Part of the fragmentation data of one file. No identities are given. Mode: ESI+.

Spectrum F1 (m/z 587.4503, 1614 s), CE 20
strong (>30%): 587.451
weak (<5%): 57.944 66.015 96.030 115.095 152.200 170.018 174.809 188.123 200.819 223.089 259.737 352.006 386.220 393.432 446.393 552.250 556.089

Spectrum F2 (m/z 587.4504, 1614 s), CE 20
strong (>30%): 587.451
medium (5-30%): 128.007 282.845 402.485 427.762 569.425
weak (<5%): 73.106 100.964

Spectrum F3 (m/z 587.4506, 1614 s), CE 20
strong (>30%): 587.450
medium (5-30%): 94.091 95.037 178.228 215.081 230.212 263.283 324.851 348.424 465.128 503.243 504.286 566.638 584.695
weak (<5%): 94.115 145.080 261.080 369.082

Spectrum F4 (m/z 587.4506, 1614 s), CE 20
strong (>30%): 587.451
weak (<5%): 60.025 61.087 83.105 130.890 133.086 189.030 288.922 335.180 345.330 384.701 423.221 454.443 517.297

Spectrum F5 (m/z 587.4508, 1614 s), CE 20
strong (>30%): 587.451
medium (5-30%): 117.975 174.819 327.326 506.490 524.624 552.220
weak (<5%): 65.047 123.049 147.833 174.073 290.156 447.676 504.400

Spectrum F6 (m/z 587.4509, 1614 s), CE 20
strong (>30%): 587.451
weak (<5%): 108.959 154.200 160.934 177.113 184.117 307.164 331.911 390.078 390.105 510.808 518.969 526.911 541.734

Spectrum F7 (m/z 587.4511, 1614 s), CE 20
strong (>30%): 587.451
weak (<5%): 53.939 96.991 139.091 142.956 178.215 194.005 233.807 263.926 279.121 288.922 297.849 337.280 475.507 507.685 514.906 516.615

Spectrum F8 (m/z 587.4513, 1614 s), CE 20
strong (>30%): 587.451
weak (<5%): 64.051 68.017 79.948 80.959 106.959 167.991 324.700 340.379 349.316 446.009 467.822 483.945 533.763

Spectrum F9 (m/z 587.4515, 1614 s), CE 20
strong (>30%): 587.451
weak (<5%): 74.068 124.145 144.062 178.212 190.956 199.232 209.873 390.459 445.136 483.173

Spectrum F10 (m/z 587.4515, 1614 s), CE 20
strong (>30%): 587.451
weak (<5%): 63.042 89.060 91.018 154.038 163.067 173.170 178.230 262.936 292.205 411.380

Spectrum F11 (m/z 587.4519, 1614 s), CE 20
strong (>30%): 587.451
weak (<5%): 50.977 118.150 142.039 142.162 162.065 180.829 187.852 228.260 305.092 330.320 391.391 464.408 544.041 547.506

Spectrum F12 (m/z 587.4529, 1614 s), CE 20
strong (>30%): 587.451
weak (<5%): 78.075 85.981 92.057 103.979 173.211 200.154 227.908 248.148 249.217 261.283 271.771 287.167 338.278 505.170

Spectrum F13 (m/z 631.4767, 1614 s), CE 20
strong (>30%): 631.477
medium (5-30%): 89.060 97.013 106.895 133.086 167.177 207.898 211.238 376.201 462.226 483.233 524.782 541.899 594.288 605.288
weak (<5%): 51.076 126.158 139.870 262.795

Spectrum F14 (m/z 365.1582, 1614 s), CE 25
strong (>30%): 365.158
medium (5-30%): 80.948 90.977
weak (<5%): 65.012 107.138 109.861 156.907 233.071 253.990 265.040 332.819

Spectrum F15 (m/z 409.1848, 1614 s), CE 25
strong (>30%): 409.184
medium (5-30%): 80.948
weak (<5%): 88.033 90.977 93.965 107.967 113.111 147.871 156.981 209.829 220.935 240.220 266.896 344.796

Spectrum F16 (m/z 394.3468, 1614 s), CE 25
strong (>30%): 394.346
weak (<5%): 80.948 107.967 173.078 184.888 195.122 228.998 268.001 306.941

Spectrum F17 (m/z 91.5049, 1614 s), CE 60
strong (>30%): 59.930
medium (5-30%): 61.928
weak (<5%): 52.018 58.933 60.930 65.039 66.042 73.081 76.933 77.941

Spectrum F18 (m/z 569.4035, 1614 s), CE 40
strong (>30%): 569.403
weak (<5%): 63.888 64.022 68.975 80.948 148.958 287.147 308.305 321.162 328.697 331.256 336.324 419.318 476.654

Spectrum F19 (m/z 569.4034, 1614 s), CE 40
strong (>30%): 569.403
weak (<5%): 62.066 80.948 90.977 91.122 91.938 231.275 247.904 282.712 287.146 291.161 292.139 368.893 396.953

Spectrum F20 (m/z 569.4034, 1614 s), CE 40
strong (>30%): 569.403
weak (<5%): 60.887 75.043 80.948 90.977 108.853 111.981 136.049 138.936 239.941 276.944 287.146 289.180 338.071 400.026 405.434 405.824 425.088 499.387

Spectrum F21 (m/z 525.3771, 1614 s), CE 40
strong (>30%): 525.377
medium (5-30%): 178.228
weak (<5%): 63.042 67.933 69.032 80.948 90.977 98.137 114.881 165.197 207.979 213.058 224.016 237.097 316.713 377.198 405.391 410.984 411.923 438.194 452.770

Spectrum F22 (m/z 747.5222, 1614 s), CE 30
strong (>30%): 747.522
weak (<5%): 87.040 89.056 133.082 227.197

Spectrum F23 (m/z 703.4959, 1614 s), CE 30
strong (>30%): 703.496
medium (5-30%): 335.217
weak (<5%): 87.040 89.056 133.082 177.109 184.070 226.948 227.197 228.201 333.201 334.204

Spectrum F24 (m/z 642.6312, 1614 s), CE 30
strong (>30%): 335.342 642.630
medium (5-30%): 80.948 89.060 308.296
weak (<5%): 68.037 71.046 84.970 114.977 131.046 135.979 151.002 341.708 595.443 610.952 628.474

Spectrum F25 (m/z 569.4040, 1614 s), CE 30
strong (>30%): 569.403
weak (<5%): 59.978 80.948 83.117 90.977 102.062 124.096 178.214 209.258 215.149 280.288 281.166 298.296 303.921 335.786 399.180 409.195 423.050 490.706 499.181 524.210

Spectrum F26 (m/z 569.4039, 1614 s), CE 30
strong (>30%): 569.403
weak (<5%): 55.983 72.096 73.029 79.098 80.948 90.977 95.925 96.865 143.988 161.047 263.823 268.706 292.144 344.717 348.983 368.814 458.846 485.322 541.548

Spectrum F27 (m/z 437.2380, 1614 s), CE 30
strong (>30%): 437.236
medium (5-30%): 178.214 220.935
weak (<5%): 54.924 78.895 80.948 90.977 106.044 166.061 189.074 195.103 196.838 233.214 302.862 366.219 393.783

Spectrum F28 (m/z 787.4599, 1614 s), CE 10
strong (>30%): 787.459
weak (<5%): 184.072 311.293

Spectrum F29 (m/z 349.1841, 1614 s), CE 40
strong (>30%): 349.184
weak (<5%): 84.960

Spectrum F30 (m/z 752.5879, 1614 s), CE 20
strong (>30%): 227.200
medium (5-30%): 228.203
weak (<5%): 89.059 133.085 271.226 359.279 752.589

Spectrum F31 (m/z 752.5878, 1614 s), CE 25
strong (>30%): 227.199
medium (5-30%): 228.203
weak (<5%): 89.059 133.085 271.226

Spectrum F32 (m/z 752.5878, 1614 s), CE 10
strong (>30%): 227.200 752.588
weak (<5%): 133.085 228.203

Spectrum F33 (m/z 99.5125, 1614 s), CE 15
strong (>30%): 57.935
medium (5-30%): 56.965 58.933
weak (<5%): 55.054 75.946 82.065 83.086 93.956

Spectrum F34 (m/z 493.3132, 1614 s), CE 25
strong (>30%): 493.313
medium (5-30%): 288.921
weak (<5%): 89.057 90.974 109.099 121.063 122.066 133.084 165.089 166.092 220.933

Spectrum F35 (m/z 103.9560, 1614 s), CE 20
strong (>30%): 62.929
medium (5-30%): 60.958 72.009 81.015 103.956
weak (<5%): 58.065 58.961 59.961 80.940 82.014 90.020 92.040 100.025

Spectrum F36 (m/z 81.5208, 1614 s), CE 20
strong (>30%): 56.965
weak (<5%): 74.976 79.018

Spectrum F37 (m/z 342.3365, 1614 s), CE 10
strong (>30%): 342.336
weak (<5%): 283.263 300.878 318.888

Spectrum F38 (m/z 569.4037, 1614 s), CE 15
strong (>30%): 569.403
weak (<5%): 569.319

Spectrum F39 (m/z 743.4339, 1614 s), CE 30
strong (>30%): 311.294 743.433
medium (5-30%): 89.059 133.085 312.297
weak (<5%): 57.069 87.043 95.085 109.100 177.111 184.072 375.214

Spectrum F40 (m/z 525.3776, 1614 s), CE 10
strong (>30%): 525.377
weak (<5%): 524.604 525.289

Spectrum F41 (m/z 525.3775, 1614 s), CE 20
strong (>30%): 525.377
weak (<5%): 80.948

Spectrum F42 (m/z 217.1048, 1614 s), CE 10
strong (>30%): 217.105
weak (<5%): 176.953

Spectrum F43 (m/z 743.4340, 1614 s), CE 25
strong (>30%): 311.294 743.434
medium (5-30%): 89.059 133.085 312.297
weak (<5%): 87.043 177.111 184.072 375.213

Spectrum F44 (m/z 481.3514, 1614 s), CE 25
strong (>30%): 481.351
weak (<5%): 80.948

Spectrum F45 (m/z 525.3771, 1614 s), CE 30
strong (>30%): 525.377
weak (<5%): 80.948 90.977

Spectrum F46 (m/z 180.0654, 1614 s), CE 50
strong (>30%): 57.935 116.972
medium (5-30%): 56.965 95.049 98.961 105.034 139.988
weak (<5%): 75.945 77.039 105.045 116.002 124.051 126.967

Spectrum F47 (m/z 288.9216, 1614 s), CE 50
strong (>30%): 90.976
medium (5-30%): 193.998
weak (<5%): 55.053 56.964 57.069 62.981 64.976 69.068 71.084 80.947 82.943 84.959 91.053 102.969 105.069 119.084 166.866 266.999

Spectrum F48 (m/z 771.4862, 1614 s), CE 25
strong (>30%): 771.487
medium (5-30%): 184.073 195.002 195.098
weak (<5%): 89.059 95.085 133.085 226.951 301.214 489.354 489.392 515.370

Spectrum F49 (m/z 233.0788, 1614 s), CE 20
strong (>30%): 207.054 233.079
medium (5-30%): 163.028 181.038 186.044 204.055 212.921 215.089 225.064 230.070
weak (<5%): 78.927 84.960 96.922 122.870 186.922 189.044 205.027 209.979

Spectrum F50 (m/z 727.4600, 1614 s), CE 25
strong (>30%): 727.460
weak (<5%): 89.059 133.085 184.072 311.294 359.218

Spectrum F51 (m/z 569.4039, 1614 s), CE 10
strong (>30%): 569.403

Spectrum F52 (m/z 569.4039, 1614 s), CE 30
strong (>30%): 569.403
weak (<5%): 80.948 90.977 107.967

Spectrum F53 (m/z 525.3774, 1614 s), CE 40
strong (>30%): 525.377
weak (<5%): 80.948 82.945 90.977 243.121

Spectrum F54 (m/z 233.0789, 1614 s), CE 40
strong (>30%): 56.965 84.960 119.002 163.028
medium (5-30%): 100.991 102.970 116.972 120.981 137.012 142.018 143.002 145.018 150.922 151.033 161.012 164.996 166.916 175.132 186.044 194.911 195.909 212.921

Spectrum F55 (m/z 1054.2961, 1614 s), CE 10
strong (>30%): 355.069 429.088
medium (5-30%): 221.083 239.094 281.050 295.102 299.060 356.069 369.121 503.106
weak (<5%): 300.060 373.080 430.088 504.107 577.125

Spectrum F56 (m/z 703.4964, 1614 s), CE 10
strong (>30%): 703.498
weak (<5%): 430.912 503.305

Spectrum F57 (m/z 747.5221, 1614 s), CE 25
strong (>30%): 747.522
weak (<5%): 87.040 89.056 133.082 177.109 227.197

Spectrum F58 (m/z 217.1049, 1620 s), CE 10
strong (>30%): 217.105
weak (<5%): 80.948

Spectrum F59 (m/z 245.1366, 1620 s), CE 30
strong (>30%): 173.013 227.122 245.133
medium (5-30%): 116.952 117.085 138.969 159.009 160.012 167.101 176.001 178.227 181.097 184.889 196.029 205.000 206.996 207.016 209.012
weak (<5%): 162.969 162.990 175.004 180.956

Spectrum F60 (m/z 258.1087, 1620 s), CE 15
strong (>30%): 258.108
medium (5-30%): 172.999 216.990 234.898 235.000 240.098 240.196 241.153
weak (<5%): 51.060 67.092 69.900 148.843 173.012 173.078 200.862 212.029 217.001 235.039 235.896 239.168 250.298

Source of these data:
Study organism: Homo sapiens
Data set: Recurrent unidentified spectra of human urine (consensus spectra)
